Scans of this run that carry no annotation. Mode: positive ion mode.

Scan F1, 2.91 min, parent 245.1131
>30%	120.055, 154.051
5-30%	70.032, 98.031, 103.026, 121.058, 153.043, 155.054, 172.091, 217.117, 245.114
<5%	112.000, 126.053, 137.046

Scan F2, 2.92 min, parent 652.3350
>30%	211.127, 279.121
5-30%	70.032, 136.051, 183.130, 212.130, 233.113, 261.110, 280.125, 374.200, 442.192, 652.335
<5%	443.196, 539.249

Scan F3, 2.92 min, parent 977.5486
>30%	977.548
<5%	169.112, 171.055, 175.098, 189.068, 244.114, 354.206, 411.230, 437.199, 511.284, 524.315, 568.308, 737.470, 974.475

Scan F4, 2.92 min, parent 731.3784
>30%	116.043, 129.077, 171.055, 227.087, 389.177, 731.380
5-30%	70.032, 169.113, 189.068, 226.139, 302.160, 341.173, 673.845, 674.346

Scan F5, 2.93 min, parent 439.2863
>30%	183.129, 229.139, 326.197
5-30%	70.032, 86.066, 98.031, 126.029, 211.127, 230.142, 327.200
<5%	167.097, 184.133, 195.094, 212.130

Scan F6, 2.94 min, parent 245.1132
>30%	120.055, 154.051
5-30%	70.032, 98.031, 103.026, 121.058, 153.043, 155.054, 172.091, 217.116, 245.113
<5%	91.024, 126.053, 137.046

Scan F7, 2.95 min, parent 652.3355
>30%	211.126, 279.121
5-30%	70.032, 136.051, 183.130, 212.129, 233.113, 261.109, 280.125, 374.199, 442.192, 652.334
<5%	86.066, 539.247

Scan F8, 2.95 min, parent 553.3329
>30%	229.138, 326.197
5-30%	70.032, 86.066, 155.096, 200.121, 228.118, 230.142, 327.200
<5%	126.029, 183.093, 183.129, 195.094, 201.124

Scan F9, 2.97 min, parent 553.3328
>30%	229.139, 326.197
5-30%	70.032, 86.065, 126.029, 129.077, 183.130, 195.094, 200.121, 228.118, 230.142, 327.201
<5%	136.051, 155.096

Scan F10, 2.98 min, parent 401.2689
>30%	86.065, 129.077
5-30%	70.031, 72.048, 84.049, 110.044, 120.054, 130.079, 132.079, 136.051, 143.094, 157.075, 183.130, 245.172

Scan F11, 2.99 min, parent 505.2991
>30%	70.032, 136.051, 155.059, 183.130, 217.117, 229.139, 244.151, 337.214
5-30%	120.054, 230.142, 233.113, 249.145, 252.120, 365.211

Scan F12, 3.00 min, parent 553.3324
>30%	229.139, 326.197
5-30%	70.032, 86.066, 129.077, 183.129, 197.109, 200.121, 211.127, 230.141, 247.096, 263.125, 327.200, 360.183

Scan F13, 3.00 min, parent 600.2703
>30%	86.066, 102.027, 181.077, 183.130, 197.110, 209.074, 211.127, 215.122, 263.127, 338.125, 423.218, 489.267
5-30%	70.032, 150.035

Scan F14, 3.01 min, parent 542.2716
>30%	169.112, 263.125
5-30%	70.032, 84.050, 120.054, 129.077, 136.051, 166.065, 197.110, 217.117, 226.139, 264.129, 326.161, 405.174

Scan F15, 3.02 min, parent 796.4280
>30%	183.130, 292.117, 293.103, 310.129, 339.193, 520.274, 521.277
5-30%	136.051, 211.127, 242.135, 249.145, 277.142, 340.195, 374.200

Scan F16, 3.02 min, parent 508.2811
>30%	70.032, 120.054, 136.051, 155.059, 183.129, 217.116, 229.139, 233.112, 244.151, 245.114, 261.109, 326.198, 337.214, 365.210

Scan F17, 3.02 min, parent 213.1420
>30%	72.048, 140.119
5-30%	72.012, 81.038, 84.049, 86.066, 98.067, 100.047, 113.007, 114.064, 138.103, 168.118, 185.144, 213.141

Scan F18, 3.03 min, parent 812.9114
>30%	263.126, 812.911
5-30%	166.065, 169.113, 197.110, 264.129, 326.161, 405.174, 588.302, 649.303, 681.845, 682.345, 780.911, 781.413

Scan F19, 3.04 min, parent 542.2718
>30%	169.113, 263.125
5-30%	70.032, 84.050, 120.054, 129.077, 136.051, 166.065, 197.110, 217.116, 226.139, 264.129, 326.161, 405.174

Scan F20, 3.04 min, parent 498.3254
>30%	127.061, 155.059
5-30%	70.032, 86.066, 136.051, 156.062, 183.129, 240.155, 268.152, 339.230
<5%	211.127, 229.138, 269.154, 367.226

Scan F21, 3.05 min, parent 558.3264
>30%	263.125, 360.183
5-30%	70.032, 126.030, 136.051, 171.128, 183.129, 195.094, 217.117, 264.129, 361.186
<5%	199.126, 229.139, 337.214

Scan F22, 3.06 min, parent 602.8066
>30%	70.032, 116.044, 120.055, 136.051, 159.091, 183.129, 217.116, 226.139, 227.087, 245.113, 263.125, 337.215, 376.162, 489.267

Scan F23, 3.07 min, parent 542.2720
>30%	169.112, 263.125
5-30%	70.032, 84.050, 120.055, 129.077, 136.051, 197.110, 208.079, 217.117, 226.139, 264.128, 326.161, 405.174

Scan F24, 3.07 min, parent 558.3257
>30%	263.125, 360.183
5-30%	70.032, 136.051, 171.128, 183.129, 195.094, 200.085, 211.126, 229.138, 230.142, 264.129, 327.200, 361.186

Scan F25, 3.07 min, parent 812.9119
>30%	263.125, 312.181, 330.193, 431.245, 482.294, 641.388, 642.390, 812.910
5-30%	199.090, 211.127, 268.152, 294.170, 383.221, 483.296

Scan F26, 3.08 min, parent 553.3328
>30%	229.138, 263.125, 326.197
5-30%	70.032, 86.065, 126.029, 183.130, 195.094, 200.084, 200.121, 228.118, 230.142, 327.200, 360.183

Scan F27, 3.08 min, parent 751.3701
>30%	166.065, 169.113, 197.110, 233.113, 261.110, 263.126, 326.162, 360.183, 489.231, 751.369
5-30%	70.032, 136.051, 461.236, 490.234

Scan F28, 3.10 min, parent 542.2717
>30%	70.032, 169.112, 263.125
5-30%	84.050, 120.055, 129.077, 136.051, 183.129, 197.109, 211.126, 215.122, 217.116, 226.139, 264.128

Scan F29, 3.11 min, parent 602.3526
>30%	183.130, 211.127, 279.121
5-30%	70.032, 86.066, 129.077, 136.051, 169.112, 197.110, 226.102, 263.125, 280.125, 324.218, 602.354

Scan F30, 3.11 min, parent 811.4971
>30%	183.130, 211.127, 263.125, 268.152, 312.181, 330.192, 431.245, 482.293, 641.388
5-30%	129.077, 199.089, 244.114, 294.169, 642.389

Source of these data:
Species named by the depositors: Skin microbe isolates
Acquired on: impact HD
Material: culture extract of skin isolate
Extract: SPE HLB, 100% MeOH elution
Medium: TSB
Setting: human skin isolate
Study: Human Skin Microbiome Isolates
Tags: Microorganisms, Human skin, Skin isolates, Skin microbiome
